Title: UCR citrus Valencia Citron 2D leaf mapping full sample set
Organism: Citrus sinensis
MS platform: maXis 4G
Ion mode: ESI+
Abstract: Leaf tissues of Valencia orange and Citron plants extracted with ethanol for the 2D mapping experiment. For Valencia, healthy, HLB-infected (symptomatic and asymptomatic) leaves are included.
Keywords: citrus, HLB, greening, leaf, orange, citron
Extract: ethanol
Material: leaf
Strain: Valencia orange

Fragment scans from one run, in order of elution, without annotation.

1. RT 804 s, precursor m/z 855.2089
167.0546 , 9
223.0587 , 8
225.0422 , 11
281.0478 , 8
283.0251 , 7
299.0636 , 13
300.0592 , 9
355.0709 , 12
356.0697 , 11
360.0310 , 9
371.1033 , 21
372.0990 , 22
373.1000 , 15
431.0944 , 9
445.1205 , 21
447.1158 , 12
503.1106 , 10
855.2063 , 100

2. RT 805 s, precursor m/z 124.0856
83.0501 , 1
83.0710 , 1
84.0438 , 1
112.9471 , 1
121.9654 , 1
124.0852 , 100

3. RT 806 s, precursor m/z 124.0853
82.9347 , 1
83.0567 , 2
109.0364 , 1
115.9620 , 1
116.9680 , 1
124.0853 , 100

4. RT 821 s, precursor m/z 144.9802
121.9646 , 100
123.9629 , 5
131.9594 , 15
144.9807 , 23

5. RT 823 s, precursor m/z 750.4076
219.0923 , 5
271.0879 , 4
331.1413 , 4
335.0528 , 5
402.9037 , 4
471.1494 , 8
638.2943 , 4
653.3038 , 4
656.3159 , 4
677.3152 , 4
693.3462 , 8
694.3467 , 4
695.0150 , 4
695.3270 , 6
709.3809 , 100
710.3766 , 21
711.3858 , 25
712.3875 , 12

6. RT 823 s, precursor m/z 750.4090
173.1282 , 4
190.8966 , 3
219.0918 , 7
331.1470 , 3
333.0614 , 5
369.1974 , 3
387.2257 , 3
471.1425 , 3
633.5467 , 3
637.2859 , 4
693.3544 , 11
694.3507 , 3
696.3481 , 6
709.3797 , 100
710.3813 , 41
711.3778 , 31
712.3794 , 26
713.3968 , 3

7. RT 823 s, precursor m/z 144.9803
121.9646 , 100
123.9619 , 5
131.9593 , 16
133.9594 , 3
144.9812 , 28

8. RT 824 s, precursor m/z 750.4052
147.1169 , 3
332.1457 , 3
387.2106 , 5
449.1530 , 3
632.4479 , 3
653.3240 , 6
677.3195 , 3
678.3280 , 3
693.3477 , 12
694.3464 , 4
695.3477 , 4
709.3795 , 100
710.3814 , 37
711.3801 , 57
712.3795 , 21
712.4470 , 3
713.3818 , 4
747.5917 , 4

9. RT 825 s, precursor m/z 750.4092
219.0905 , 3
299.0234 , 3
331.1425 , 5
387.2213 , 2
471.1501 , 5
487.1804 , 2
693.3385 , 4
694.3612 , 5
695.3585 , 8
696.3479 , 3
709.2847 , 3
709.3795 , 100
710.2535 , 2
710.3865 , 53
711.2773 , 2
711.3809 , 37
712.3834 , 16
713.3981 , 3

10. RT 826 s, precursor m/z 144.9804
121.9643 , 100
123.9633 , 5
131.9601 , 21
144.9804 , 30

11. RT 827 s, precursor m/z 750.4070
191.1414 , 3
219.0927 , 5
333.0686 , 2
387.2102 , 5
447.1461 , 3
473.1441 , 2
487.1764 , 4
631.4224 , 3
693.3422 , 6
694.3495 , 3
695.3405 , 4
696.3605 , 4
709.3812 , 100
710.3824 , 54
711.3055 , 2
711.3801 , 41
712.3801 , 17
713.3945 , 3

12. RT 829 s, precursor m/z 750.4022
204.0707 , 3
210.0819 , 5
219.0990 , 3
254.1044 , 3
315.0555 , 4
367.1740 , 3
471.1393 , 3
522.2068 , 3
678.3376 , 3
693.3455 , 12
694.3336 , 5
694.3734 , 8
695.3399 , 8
709.3762 , 100
710.3845 , 43
711.3775 , 40
712.3822 , 12
714.4001 , 3

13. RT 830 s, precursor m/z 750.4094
81.0662 , 7
212.1034 , 8
213.0794 , 9
219.0951 , 9
301.0233 , 8
331.1476 , 8
389.1154 , 8
519.2661 , 7
639.2810 , 9
653.3246 , 10
655.5558 , 7
693.3453 , 25
694.3224 , 9
709.3798 , 100
710.2552 , 6
710.3836 , 56
711.3770 , 53
712.3714 , 22

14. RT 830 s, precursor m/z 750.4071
258.8909 , 5
263.1429 , 4
315.0615 , 3
455.0308 , 3
473.1447 , 3
628.6594 , 4
693.3490 , 8
694.3649 , 3
696.7263 , 3
709.3820 , 100
709.4604 , 7
710.3877 , 38
711.3194 , 4
711.3845 , 36
712.3849 , 14
716.5525 , 5
747.6902 , 3
748.5345 , 3

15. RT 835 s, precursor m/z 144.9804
121.9646 , 100
123.9620 , 8
131.9598 , 20
133.9592 , 3
144.9806 , 24

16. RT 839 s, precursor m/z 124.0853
83.0608 , 3
84.0545 , 2
107.0571 , 1
124.0853 , 100

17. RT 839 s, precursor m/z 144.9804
121.9642 , 100
122.9677 , 2
123.9637 , 9
131.9591 , 13
144.9804 , 35

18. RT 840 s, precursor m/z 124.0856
82.0745 , 1
83.0606 , 1
84.0435 , 1
97.0744 , 1
124.0851 , 100

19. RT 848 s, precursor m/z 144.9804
121.9643 , 100
123.9624 , 8
131.9596 , 25
144.9810 , 39

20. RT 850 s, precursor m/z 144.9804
121.9645 , 100
123.9631 , 7
131.9595 , 23
144.9807 , 36

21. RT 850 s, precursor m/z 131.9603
110.0149 , 12
121.0204 , 10
121.8586 , 4
121.9654 , 100
122.9698 , 6
123.9629 , 5
131.9602 , 23

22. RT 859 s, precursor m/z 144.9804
121.9644 , 100
123.9640 , 4
131.9586 , 15
144.9802 , 30

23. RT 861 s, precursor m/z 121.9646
80.9399 , 3
121.9642 , 100

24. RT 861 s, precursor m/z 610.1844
147.0624 , 14
221.0786 , 16
222.0753 , 10
239.0949 , 33
240.0948 , 8
281.0531 , 16
285.0133 , 21
287.0050 , 11
299.0595 , 36
355.0699 , 69
356.0714 , 34
357.0639 , 12
373.0801 , 17
559.5097 , 10
577.1315 , 14
578.1416 , 8
579.1071 , 8
610.1849 , 100

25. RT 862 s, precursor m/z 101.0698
89.0002 , 32
101.0702 , 100

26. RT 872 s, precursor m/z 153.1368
110.0746 , 6
124.0834 , 5
134.0704 , 8
153.1365 , 100

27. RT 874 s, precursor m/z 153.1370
94.0594 , 7
95.0588 , 6
96.0426 , 6
153.1358 , 100

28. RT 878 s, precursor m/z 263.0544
121.9630 , 28
130.9629 , 11
131.9602 , 16
133.9566 , 9
140.9819 , 7
144.9783 , 73
163.9920 , 6
181.0025 , 100
182.0001 , 13
182.9994 , 40
190.9780 , 11
190.9974 , 21
192.9953 , 17
204.0156 , 56
206.0223 , 15
222.0138 , 6
246.1653 , 11
263.0549 , 24

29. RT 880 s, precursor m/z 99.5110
74.9345 , 8
78.9956 , 7
79.9948 , 8
88.0037 , 56
89.0007 , 22
91.9624 , 4
92.9479 , 2
93.9832 , 6
97.0080 , 100
97.0855 , 4
98.0054 , 54

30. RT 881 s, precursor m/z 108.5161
85.0481 , 7
86.9629 , 8
87.0021 , 15
88.0034 , 16
94.0111 , 17
95.0082 , 10
96.0095 , 19
97.0076 , 22
98.0121 , 100
99.9470 , 6
100.9344 , 6
106.0158 , 10
107.0147 , 9

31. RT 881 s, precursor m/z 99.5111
78.9967 , 13
79.9959 , 10
83.0832 , 3
83.9967 , 3
84.9914 , 2
88.0029 , 57
88.9998 , 35
89.9476 , 3
92.9475 , 6
96.9706 , 2
97.0081 , 100
98.0048 , 50

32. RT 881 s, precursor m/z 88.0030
76.9324 , 23
78.9978 , 36
83.9952 , 31
85.0066 , 100

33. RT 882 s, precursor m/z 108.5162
77.9985 , 32
86.0045 , 33
87.0036 , 81
88.0021 , 28
89.0098 , 10
96.0084 , 57
97.0094 , 72
98.0127 , 100
98.9406 , 12
99.9451 , 15
100.1016 , 6
105.0141 , 15
106.0150 , 44

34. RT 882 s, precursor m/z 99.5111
74.9299 , 3
78.9969 , 19
79.0168 , 5
79.9938 , 4
87.0030 , 28
88.0040 , 69
88.9987 , 23
90.9453 , 6
92.9386 , 2
96.0093 , 8
97.0077 , 100
97.0278 , 3
98.0078 , 25

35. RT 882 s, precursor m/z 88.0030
78.9983 , 47
79.9956 , 36
82.9971 , 36
86.0040 , 100
88.0014 , 68

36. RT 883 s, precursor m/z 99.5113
74.9380 , 3
78.9963 , 9
79.9941 , 7
87.0030 , 47
88.0039 , 24
88.9986 , 7
91.0155 , 4
96.0065 , 37
97.0082 , 100
97.9310 , 2
98.0062 , 11

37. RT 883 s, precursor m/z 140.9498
85.9287 , 4
88.9501 , 4
90.9436 , 5
96.9696 , 5
97.9647 , 5
98.9737 , 21
100.9226 , 4
107.9486 , 6
113.9613 , 6
116.9859 , 7
117.9844 , 3
120.9617 , 5
124.9523 , 4
127.9305 , 5
130.9705 , 4
132.9588 , 3
136.9563 , 5
140.9495 , 100

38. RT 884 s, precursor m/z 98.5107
77.9973 , 16
84.0001 , 3
86.0037 , 5
86.9310 , 3
87.0028 , 100
88.0019 , 14
88.0204 , 4
90.9455 , 7
93.0782 , 3
95.0105 , 2
95.8944 , 2
95.9770 , 3
96.0077 , 81
97.0075 , 19

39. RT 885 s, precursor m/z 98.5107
77.0021 , 3
77.9981 , 6
78.9938 , 3
82.9984 , 3
86.0062 , 8
87.0027 , 100
88.0032 , 7
88.0206 , 2
88.9999 , 3
90.9455 , 12
92.0664 , 2
95.0018 , 3
96.0078 , 94
97.0092 , 14

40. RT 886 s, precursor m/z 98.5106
76.9335 , 3
77.9978 , 9
86.0049 , 9
87.0024 , 75
88.0034 , 7
88.0205 , 5
96.0083 , 100
97.0074 , 13

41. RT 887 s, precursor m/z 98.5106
77.9935 , 5
79.0158 , 3
83.9953 , 6
86.0065 , 6
87.0023 , 100
87.0796 , 3
88.0038 , 9
88.0224 , 5
89.9621 , 4
90.9457 , 8
96.0091 , 64
96.9707 , 3
97.0087 , 10

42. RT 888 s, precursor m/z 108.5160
77.9961 , 4
82.9940 , 4
85.0028 , 4
86.0045 , 20
87.0022 , 100
88.0226 , 4
92.0019 , 3
95.0108 , 13
96.0073 , 30
97.0279 , 11
97.0459 , 4
98.0126 , 4
98.9417 , 4
99.9463 , 5
104.0132 , 4
105.0127 , 9
106.0333 , 8

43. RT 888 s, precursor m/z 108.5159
76.9980 , 5
77.9984 , 10
81.0435 , 2
86.0052 , 11
87.0025 , 100
88.0062 , 3
95.0102 , 7
95.9449 , 2
96.0073 , 63
97.0251 , 10
97.9907 , 5
98.0139 , 8
99.0128 , 3
99.9462 , 7
105.0135 , 8
106.0309 , 3

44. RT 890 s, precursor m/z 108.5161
77.9974 , 10
86.0056 , 6
87.0029 , 100
87.0686 , 3
88.0074 , 5
90.9486 , 3
95.0097 , 13
96.0084 , 46
97.0250 , 14
97.9560 , 2
97.9926 , 3
98.0129 , 5
99.9476 , 11
105.0110 , 6
106.0312 , 22

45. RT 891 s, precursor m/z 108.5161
77.0000 , 4
77.9975 , 4
85.0503 , 2
86.0052 , 16
87.0023 , 100
88.0206 , 5
95.0176 , 3
96.0080 , 38
96.1243 , 3
97.0285 , 32
98.0104 , 3
98.0954 , 2
99.0693 , 3
100.9329 , 4
105.0136 , 10
106.1220 , 3

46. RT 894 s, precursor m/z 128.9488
87.9663 , 6
89.9383 , 8
90.9471 , 5
96.0078 , 10
97.0283 , 16
99.9457 , 8
100.9425 , 4
111.9660 , 8
113.9363 , 8
113.9656 , 9
118.0312 , 10
118.9622 , 12
126.0173 , 6
128.9484 , 100

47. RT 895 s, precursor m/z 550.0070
115.9623 , 19
133.9683 , 37
166.9421 , 8
202.9689 , 5
247.9277 , 9
282.8861 , 6
336.7319 , 8
350.8230 , 8
423.8479 , 6
470.4917 , 7
472.7867 , 6
482.2766 , 6
485.2019 , 6
515.0714 , 6
526.9901 , 100
527.4885 , 41
527.9901 , 11
538.0809 , 9

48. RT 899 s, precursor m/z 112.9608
87.0026 , 16
88.0041 , 26
89.0045 , 17
90.9464 , 100
91.9472 , 16
96.0584 , 8
97.0084 , 40
98.9925 , 9
99.0090 , 17
100.9428 , 25
101.9502 , 14
103.9232 , 8
106.0182 , 21
107.0124 , 16
108.9392 , 12
108.9572 , 6

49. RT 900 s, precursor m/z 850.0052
107.9517 , 19
143.9535 , 12
183.9657 , 15
241.9477 , 12
278.9589 , 12
293.8616 , 11
350.9907 , 15
442.9810 , 12
451.9437 , 19
675.9952 , 36
676.2376 , 14
756.0670 , 15
807.9966 , 100
808.9993 , 11
810.9946 , 13
827.4932 , 13
842.0228 , 13
843.5204 , 19
